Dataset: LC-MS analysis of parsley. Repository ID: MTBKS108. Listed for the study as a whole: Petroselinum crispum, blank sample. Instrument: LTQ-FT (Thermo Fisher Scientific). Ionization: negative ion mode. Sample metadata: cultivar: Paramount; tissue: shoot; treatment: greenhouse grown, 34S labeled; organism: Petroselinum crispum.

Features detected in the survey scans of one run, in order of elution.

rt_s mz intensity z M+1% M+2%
2565 1069.3756 1.1e5 - - -
2565 815.2615 8.7e4 - - -
2565 325.1261 4.6e4 - - -
2565 130.2415 4.0e4 - - -
2565 867.2169 3.7e4 - - -
2565 325.0340 3.4e4 - - -
2565 325.1399 2.4e4 - - -
2565 650.9855 2.2e4 - - -
2565 651.3990 2.2e4 - - -
2565 161.0456 1.9e4 - - -
2565 325.1615 1.7e4 - - -
2565 325.1819 1.4e4 - - -
2565 325.0037 1.4e4 - - -
2565 325.2024 1.3e4 - - -
2567 399.1302 4.0e4 - - -
2567 751.3011 4.0e4 - - -
2567 685.3264 2.7e4 - - -
2567 920.8523 1.6e4 - - -
2567 650.8796 1.3e4 - - -
2570 515.1408 1.0e5 - - -
2570 1051.2838 6.5e4 1 58 -
2570 673.1741 4.2e4 1 38 -
2570 704.1042 4.2e4 1 59 -
2570 1113.4040 2.8e4 - - -
2570 325.0138 2.4e4 - - -
2570 650.9485 2.1e4 - - -
2570 650.8012 1.4e4 - - -
2570 325.1920 1.4e4 - - -
2572 757.2554 7.0e4 - - -
2572 565.1574 4.8e4 - - -
2572 805.3139 4.5e4 - - -
2572 721.2948 3.4e4 - - -
2575 883.2871 1.1e5 1 39 -
2575 531.1725 8.4e4 1 32 -
2575 783.3129 6.8e4 - - -
2575 427.1984 5.9e4 - - -
2575 949.2987 5.2e4 - - -
2575 833.3029 4.8e4 - - -
2575 471.1875 4.3e4 - - -
2575 862.2078 3.6e4 - - -
2575 639.1563 3.4e4 - - -
2575 689.1479 3.0e4 - - -
2575 735.2217 3.0e4 - - -
2575 535.1091 2.6e4 - - -
2577 861.4130 9.6e4 - - -
2577 457.2117 9.5e4 - - -
2577 919.3059 7.9e4 1 32 -
2577 719.2761 7.4e4 1 28 -
2577 767.2766 5.9e4 - - -
2577 454.1726 4.3e4 - - -
2577 429.2136 3.8e4 - - -
2577 491.1194 3.1e4 - - -
2577 695.3521 1.4e4 - - -
2580 697.2328 1.2e5 1 30 -
2580 663.1928 9.1e4 1 30 -
2580 557.1877 6.4e4 - - -
2580 871.2403 5.8e4 1 45 -
2580 547.1688 5.5e4 - - -
2580 715.2450 4.2e4 - - -
2580 619.2227 3.9e4 - - -
2580 717.2618 3.5e4 - - -
2580 713.3627 2.7e4 - - -
2580 975.4563 1.7e4 - - -
2583 841.3464 5.7e4 - - -
2583 667.2260 5.1e4 - - -
2583 441.1771 5.0e4 - - -
2583 393.1771 4.0e4 - - -
2583 545.2216 3.6e4 - - -
2583 917.3764 3.0e4 - - -
2583 1049.4076 2.8e4 - - -
2583 671.2582 2.2e4 - - -
2583 718.2045 2.0e4 - - -
2583 371.1717 1.5e4 - - -
2587 341.1244 1.3e5 - - -
2587 533.2628 1.1e5 - - -
2587 833.3462 5.5e4 - - -
2587 191.0563 4.4e4 - - -
2587 387.1303 2.6e4 - - -
2587 493.1966 1.4e4 - - -
2590 783.2339 9.3e4 1 42 -
2590 749.1935 8.7e4 - - -
2590 957.2452 8.3e4 1 43 -
2590 613.2137 7.3e4 - - -
2590 753.2248 5.7e4 - - -
2590 345.1563 4.2e4 - - -
2590 649.2336 3.6e4 - - -
2590 1007.3523 3.3e4 - - -
2590 631.2631 3.3e4 - - -
2590 465.1030 1.9e4 - - -
2590 715.3782 1.6e4 - - -
2590 605.2432 1.5e4 - - -
2590 483.2082 1.4e4 - - -
2590 463.1246 1.3e4 - - -
2593 593.2829 6.1e4 1 31 -
2593 663.2860 4.1e4 1 45 -
2593 837.3803 3.1e4 - - -
2593 809.2860 3.1e4 - - -
2593 627.2341 1.1e4 - - -
2596 771.1975 5.3e4 1 42 -
2596 1137.2874 5.2e4 - - -
